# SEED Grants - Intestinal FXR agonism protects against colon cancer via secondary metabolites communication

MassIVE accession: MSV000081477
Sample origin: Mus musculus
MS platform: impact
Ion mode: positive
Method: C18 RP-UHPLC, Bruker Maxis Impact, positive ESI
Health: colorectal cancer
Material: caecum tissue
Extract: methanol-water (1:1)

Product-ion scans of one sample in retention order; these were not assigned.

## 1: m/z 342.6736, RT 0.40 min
	m=86.0986 h=22.1
	m=110.0718 h=100.0
	m=136.0835 h=16.0
	m=143.1177 h=42.2
	m=156.0788 h=12.1
	m=158.0943 h=16.7
	m=175.1180 h=63.3
	m=180.0883 h=12.6
	m=190.0610 h=13.4
	m=225.0989 h=10.7
	m=252.1447 h=13.4
	m=253.0878 h=15.4
	m=277.1404 h=12.8
	m=278.1212 h=10.7
	m=294.1649 h=14.5
	m=295.1519 h=24.7
	m=312.1781 h=65.6
	m=340.1236 h=12.4

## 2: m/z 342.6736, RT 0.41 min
	m=86.0978 h=13.9
	m=110.0713 h=100.0
	m=111.0736 h=7.9
	m=143.1162 h=26.8
	m=155.0902 h=8.3
	m=156.0758 h=7.2
	m=158.0900 h=8.8
	m=175.1179 h=52.6
	m=190.0592 h=12.0
	m=235.1170 h=6.7
	m=236.0661 h=6.7
	m=252.1452 h=8.2
	m=253.0890 h=14.2
	m=277.1391 h=10.8
	m=295.1515 h=17.9
	m=312.1769 h=64.1
	m=313.1806 h=13.0
	m=322.1137 h=8.3

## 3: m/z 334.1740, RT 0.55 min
	m=105.0335 h=47.8
	m=105.0699 h=10.5
	m=110.0718 h=69.5
	m=149.0610 h=75.0
	m=150.0598 h=22.2
	m=156.0769 h=100.0
	m=157.0772 h=8.7
	m=167.0439 h=9.8
	m=171.1214 h=11.2
	m=185.0932 h=14.3
	m=196.0700 h=20.8
	m=211.1180 h=12.1
	m=213.0898 h=12.3
	m=221.1057 h=10.1
	m=223.0897 h=10.7
	m=224.0826 h=10.3
	m=257.1233 h=12.4
	m=332.2120 h=15.3

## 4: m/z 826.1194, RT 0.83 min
	m=146.0599 h=2.6
	m=188.0693 h=34.0
	m=189.0720 h=3.3
	m=205.0978 h=9.0
	m=540.0050 h=1.5
	m=622.0282 h=100.0
	m=623.0305 h=13.3
	m=624.0365 h=1.4

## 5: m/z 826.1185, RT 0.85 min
	m=146.0600 h=1.7
	m=188.0699 h=32.8
	m=189.0737 h=3.7
	m=205.0961 h=7.2
	m=206.0997 h=1.3
	m=540.0065 h=1.5
	m=622.0294 h=100.0
	m=623.0320 h=11.5
	m=624.0319 h=1.4

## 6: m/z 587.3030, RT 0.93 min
	m=101.1076 h=4.5
	m=129.1063 h=14.8
	m=130.0851 h=23.1
	m=130.1420 h=5.0
	m=147.1146 h=7.2
	m=189.0857 h=4.3
	m=195.0765 h=12.9
	m=201.1250 h=5.2
	m=213.0892 h=5.6
	m=260.1968 h=49.0
	m=310.1001 h=8.4
	m=328.1112 h=15.7
	m=337.1822 h=5.4
	m=375.2206 h=7.5
	m=381.1440 h=4.2
	m=558.0137 h=13.0
	m=569.2962 h=5.1
	m=587.3058 h=100.0

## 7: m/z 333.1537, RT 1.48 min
	m=105.0337 h=38.7
	m=105.0500 h=12.3
	m=132.0767 h=7.2
	m=146.0583 h=9.4
	m=149.0603 h=100.0
	m=150.0646 h=10.2
	m=159.0936 h=8.4
	m=186.0148 h=5.7
	m=188.0749 h=17.9
	m=197.1039 h=6.0
	m=207.1521 h=7.8
	m=210.0918 h=6.4
	m=235.0896 h=5.6
	m=252.1181 h=15.2
	m=292.3530 h=8.2
	m=315.1453 h=13.7
	m=331.1270 h=5.6
	m=331.2116 h=12.4

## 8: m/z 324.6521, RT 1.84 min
	m=91.0542 h=5.8
	m=93.0475 h=5.3
	m=107.0484 h=8.0
	m=110.0708 h=100.0
	m=120.0540 h=4.5
	m=136.0757 h=24.7
	m=159.0658 h=6.9
	m=166.0601 h=12.2
	m=174.0901 h=6.3
	m=181.1093 h=14.4
	m=192.0655 h=4.6
	m=228.1114 h=34.2
	m=240.1104 h=4.7
	m=253.0896 h=16.2
	m=273.1337 h=12.3
	m=284.1041 h=9.9
	m=299.1122 h=6.3
	m=301.1282 h=27.3

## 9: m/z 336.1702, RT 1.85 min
	m=110.0722 h=60.6
	m=122.0715 h=20.9
	m=138.0670 h=19.0
	m=148.0873 h=10.8
	m=150.0665 h=16.5
	m=166.0592 h=18.8
	m=167.0912 h=54.2
	m=193.1050 h=25.6
	m=195.0821 h=29.7
	m=204.0752 h=16.8
	m=209.1408 h=24.0
	m=211.1191 h=9.7
	m=221.1011 h=24.2
	m=222.0838 h=42.5
	m=237.1340 h=12.7
	m=239.1120 h=100.0
	m=240.1209 h=10.7
	m=249.1424 h=11.2

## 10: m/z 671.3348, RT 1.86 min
	m=110.0723 h=13.1
	m=195.0853 h=22.6
	m=221.1046 h=15.9
	m=222.0858 h=17.3
	m=239.1151 h=100.0
	m=240.1151 h=12.3
	m=320.1693 h=12.7
	m=334.1567 h=15.4
	m=338.1810 h=42.2
	m=339.1838 h=18.2
	m=380.1372 h=12.6
	m=424.1512 h=17.3
	m=453.2080 h=15.9
	m=454.2179 h=15.7
	m=540.2411 h=15.2
	m=557.1959 h=14.7
	m=558.2077 h=17.4
	m=671.3337 h=41.4

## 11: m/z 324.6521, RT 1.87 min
	m=83.0610 h=4.5
	m=93.0457 h=8.9
	m=110.0716 h=100.0
	m=111.0734 h=7.1
	m=119.0491 h=5.1
	m=136.0747 h=20.4
	m=146.0644 h=5.4
	m=166.0611 h=6.1
	m=181.1066 h=8.2
	m=228.1120 h=29.9
	m=229.1155 h=4.6
	m=235.0802 h=4.5
	m=240.1139 h=5.5
	m=253.0919 h=13.9
	m=273.1319 h=10.4
	m=284.1005 h=16.5
	m=299.1124 h=9.7
	m=301.1271 h=14.7

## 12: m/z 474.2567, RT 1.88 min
	m=101.0727 h=13.3
	m=118.0874 h=10.0
	m=143.1180 h=14.9
	m=159.0763 h=25.0
	m=171.1096 h=36.1
	m=187.0700 h=20.7
	m=189.1212 h=51.0
	m=214.1535 h=14.3
	m=216.0955 h=14.1
	m=244.0888 h=22.8
	m=286.1389 h=100.0
	m=287.1442 h=17.5
	m=297.1510 h=18.6
	m=329.1803 h=22.0
	m=330.1772 h=8.1
	m=343.1624 h=9.0
	m=357.1686 h=8.6
	m=371.1510 h=7.2

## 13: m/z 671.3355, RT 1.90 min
	m=110.0658 h=7.7
	m=166.0612 h=13.9
	m=167.0917 h=20.1
	m=176.0819 h=8.4
	m=195.0832 h=14.1
	m=209.1386 h=17.0
	m=222.0866 h=19.0
	m=239.1128 h=100.0
	m=240.1126 h=8.5
	m=338.1835 h=21.6
	m=424.1587 h=14.7
	m=441.1846 h=8.8
	m=453.2169 h=20.2
	m=557.2069 h=8.4
	m=558.2025 h=14.3
	m=623.0422 h=15.3
	m=653.3171 h=9.0
	m=671.3312 h=40.7

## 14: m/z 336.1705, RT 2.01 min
	m=110.0711 h=100.0
	m=111.0748 h=10.2
	m=122.0701 h=37.2
	m=148.0864 h=14.2
	m=150.0661 h=10.5
	m=164.1156 h=13.0
	m=166.0619 h=14.5
	m=166.0976 h=24.6
	m=167.0915 h=59.4
	m=176.0764 h=9.4
	m=193.1070 h=33.2
	m=195.0868 h=57.6
	m=209.1376 h=42.5
	m=221.1034 h=18.5
	m=222.0836 h=24.3
	m=237.1348 h=21.8
	m=239.1138 h=91.7
	m=334.1467 h=11.2

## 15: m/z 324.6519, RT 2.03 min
	m=91.0550 h=4.3
	m=93.0444 h=4.9
	m=110.0711 h=100.0
	m=111.0741 h=7.7
	m=119.0484 h=4.0
	m=136.0760 h=21.0
	m=164.0822 h=4.0
	m=166.0611 h=8.8
	m=181.1074 h=14.0
	m=228.1128 h=33.4
	m=229.1172 h=6.3
	m=240.1124 h=4.4
	m=253.0920 h=18.7
	m=273.1325 h=15.5
	m=284.1028 h=17.1
	m=299.1145 h=11.6
	m=301.1285 h=19.9
	m=302.1303 h=4.1

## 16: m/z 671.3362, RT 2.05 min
	m=110.0674 h=26.1
	m=193.1023 h=21.6
	m=195.0846 h=32.4
	m=222.0870 h=29.4
	m=239.1129 h=90.8
	m=240.1094 h=20.4
	m=338.1819 h=55.3
	m=352.1385 h=24.1
	m=380.1353 h=39.4
	m=397.1554 h=25.1
	m=424.1541 h=39.3
	m=441.1773 h=22.7
	m=467.1902 h=24.4
	m=513.1696 h=67.0
	m=557.1957 h=100.0
	m=558.1976 h=29.2
	m=626.2547 h=33.9
	m=671.3305 h=59.1

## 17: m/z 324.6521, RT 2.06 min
	m=93.0462 h=5.8
	m=110.0718 h=100.0
	m=111.0745 h=7.9
	m=119.0487 h=5.3
	m=136.0496 h=4.1
	m=136.0759 h=24.6
	m=166.0606 h=8.6
	m=174.0915 h=4.3
	m=181.1062 h=9.7
	m=228.1114 h=31.4
	m=229.1163 h=3.7
	m=235.0812 h=5.9
	m=253.0910 h=16.1
	m=273.1344 h=13.1
	m=284.1023 h=14.3
	m=299.1113 h=9.3
	m=301.1285 h=17.0
	m=302.1299 h=6.1

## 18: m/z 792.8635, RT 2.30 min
	m=138.0528 h=28.9
	m=144.0643 h=25.0
	m=167.0332 h=48.4
	m=168.0665 h=28.2
	m=185.0939 h=26.5
	m=186.0754 h=100.0
	m=197.0418 h=34.2
	m=204.0855 h=79.8
	m=215.0553 h=18.6
	m=290.0883 h=72.7
	m=308.1682 h=20.2
	m=456.7573 h=20.8
	m=457.7413 h=17.6
	m=558.2901 h=85.4
	m=558.7958 h=20.3
	m=559.2870 h=20.4
	m=615.3229 h=21.4
	m=639.3109 h=25.2

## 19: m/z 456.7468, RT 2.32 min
	m=157.0960 h=100.0
	m=158.0977 h=13.9
	m=171.1135 h=15.3
	m=172.0717 h=10.8
	m=172.1066 h=8.4
	m=181.0982 h=28.9
	m=183.1460 h=37.7
	m=185.0915 h=59.1
	m=186.0881 h=8.4
	m=199.1077 h=13.4
	m=215.1131 h=10.0
	m=243.1117 h=11.4
	m=252.1357 h=9.2
	m=312.1260 h=9.6
	m=312.1914 h=10.7
	m=329.1591 h=16.1
	m=346.1831 h=10.2
	m=417.2155 h=21.7

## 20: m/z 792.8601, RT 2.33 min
	m=126.0555 h=34.1
	m=168.0641 h=22.0
	m=185.0921 h=21.0
	m=186.0732 h=60.1
	m=197.0449 h=48.0
	m=204.0857 h=73.5
	m=215.0512 h=28.5
	m=272.0756 h=26.6
	m=290.0858 h=100.0
	m=291.0879 h=17.2
	m=308.0942 h=27.5
	m=456.7482 h=25.9
	m=457.2488 h=21.1
	m=558.2892 h=90.3
	m=558.7897 h=41.8
	m=615.3199 h=38.8
	m=639.3065 h=27.0
	m=639.8175 h=26.2

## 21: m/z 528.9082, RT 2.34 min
	m=126.0559 h=74.3
	m=129.1037 h=39.1
	m=138.0526 h=82.4
	m=144.0635 h=66.0
	m=152.0359 h=27.7
	m=157.0961 h=81.0
	m=167.0318 h=56.7
	m=185.0890 h=69.0
	m=186.0780 h=70.0
	m=197.0431 h=62.3
	m=199.1018 h=40.0
	m=204.0853 h=48.7
	m=214.0729 h=34.8
	m=252.1364 h=33.6
	m=280.1634 h=29.2
	m=290.0861 h=100.0
	m=329.1565 h=28.6
	m=518.2664 h=31.4

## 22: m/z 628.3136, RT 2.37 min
	m=101.0710 h=21.9
	m=129.0682 h=38.5
	m=129.1017 h=46.6
	m=141.1016 h=19.3
	m=154.0541 h=19.0
	m=155.0828 h=24.8
	m=173.0891 h=20.9
	m=200.1015 h=100.0
	m=201.0862 h=24.8
	m=258.1086 h=24.3
	m=275.1701 h=64.2
	m=301.1482 h=25.2
	m=329.1425 h=46.9
	m=383.2042 h=28.0
	m=469.2414 h=21.1
	m=494.2314 h=26.4
	m=518.9311 h=26.6
	m=625.0323 h=21.0

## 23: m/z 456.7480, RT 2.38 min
	m=145.0963 h=10.1
	m=157.0964 h=100.0
	m=158.0937 h=25.4
	m=171.1115 h=20.7
	m=173.0916 h=10.3
	m=175.1181 h=18.9
	m=181.0962 h=19.8
	m=183.1482 h=17.7
	m=185.0910 h=58.2
	m=186.0902 h=8.7
	m=199.1069 h=19.4
	m=215.1129 h=11.4
	m=232.1401 h=9.4
	m=252.1320 h=12.9
	m=308.1624 h=15.3
	m=312.1296 h=15.1
	m=329.1543 h=14.4
	m=417.2202 h=17.9

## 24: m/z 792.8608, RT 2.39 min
	m=126.0542 h=29.3
	m=138.0539 h=25.4
	m=144.0644 h=24.5
	m=167.0339 h=21.2
	m=185.0934 h=27.7
	m=186.0739 h=78.7
	m=197.0435 h=37.8
	m=204.0876 h=84.1
	m=215.0566 h=16.2
	m=272.0756 h=27.6
	m=290.0861 h=100.0
	m=298.1747 h=19.4
	m=366.1401 h=18.7
	m=456.7472 h=33.0
	m=558.2878 h=73.1
	m=558.7878 h=31.2
	m=615.3200 h=27.2
	m=639.3168 h=17.1

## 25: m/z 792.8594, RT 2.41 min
	m=126.0551 h=31.5
	m=138.0540 h=32.1
	m=144.0640 h=24.7
	m=167.0339 h=25.9
	m=168.0664 h=14.1
	m=179.0337 h=14.2
	m=185.0910 h=31.8
	m=186.0750 h=83.3
	m=197.0448 h=30.6
	m=204.0859 h=68.9
	m=272.0754 h=18.9
	m=290.0855 h=100.0
	m=308.0959 h=22.8
	m=456.7450 h=24.0
	m=558.2857 h=67.2
	m=558.7882 h=41.8
	m=615.3217 h=28.1
	m=616.3209 h=13.4

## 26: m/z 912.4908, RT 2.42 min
	m=287.1764 h=2.2
	m=298.1823 h=3.1
	m=329.1516 h=2.5
	m=384.1971 h=3.5
	m=407.1557 h=2.3
	m=506.1932 h=2.7
	m=555.9303 h=2.4
	m=576.1875 h=3.0
	m=644.5528 h=2.4
	m=654.2673 h=2.4
	m=663.3392 h=2.8
	m=667.5112 h=2.2
	m=700.0267 h=2.2
	m=759.3075 h=2.4
	m=875.8083 h=2.4
	m=895.4686 h=3.9
	m=896.4515 h=2.7
	m=912.4872 h=100.0

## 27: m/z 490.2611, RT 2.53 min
	m=129.0985 h=30.3
	m=130.0508 h=25.8
	m=147.0762 h=71.3
	m=181.1046 h=14.4
	m=183.1479 h=27.0
	m=186.1253 h=14.1
	m=209.0904 h=18.9
	m=226.0805 h=15.3
	m=227.0989 h=40.6
	m=228.1689 h=15.3
	m=244.1275 h=100.0
	m=245.1317 h=17.2
	m=343.2000 h=15.2
	m=414.7171 h=29.4
	m=415.2125 h=14.0
	m=450.2471 h=32.4
	m=450.7511 h=18.6
	m=464.2451 h=22.2

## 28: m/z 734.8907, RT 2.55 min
	m=84.0826 h=6.2
	m=130.0459 h=3.8
	m=147.0746 h=16.0
	m=209.0914 h=4.3
	m=226.1152 h=3.9
	m=227.1005 h=9.0
	m=244.1270 h=100.0
	m=245.1351 h=13.4
	m=246.1267 h=3.8
	m=354.1818 h=3.8
	m=355.1685 h=3.6
	m=372.1892 h=3.9
	m=499.7788 h=4.3
	m=613.3298 h=4.4
	m=693.2762 h=7.0
	m=726.3738 h=5.9
	m=726.8600 h=5.2
	m=734.8936 h=19.3

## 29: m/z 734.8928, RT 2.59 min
	m=130.0507 h=8.1
	m=147.0780 h=6.6
	m=208.1084 h=6.8
	m=209.0935 h=7.8
	m=214.0874 h=5.9
	m=227.1021 h=11.0
	m=244.1289 h=100.0
	m=245.1273 h=7.5
	m=355.1581 h=7.6
	m=426.1900 h=7.4
	m=546.2103 h=6.0
	m=557.1998 h=6.1
	m=561.2642 h=6.2
	m=572.2363 h=11.0
	m=613.3284 h=7.8
	m=663.4418 h=6.4
	m=693.2933 h=8.0
	m=734.8922 h=16.7

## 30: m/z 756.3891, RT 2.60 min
	m=157.0963 h=14.0
	m=171.1133 h=7.3
	m=181.0952 h=7.9
	m=185.0920 h=16.9
	m=186.0933 h=7.4
	m=190.0840 h=7.4
	m=199.1045 h=11.3
	m=252.1346 h=7.6
	m=261.1193 h=9.8
	m=270.1439 h=7.7
	m=280.1643 h=13.3
	m=298.1741 h=13.0
	m=384.1835 h=8.2
	m=459.2209 h=100.0
	m=460.2246 h=25.9
	m=549.2966 h=7.3
	m=572.3036 h=7.5
	m=756.3884 h=62.4
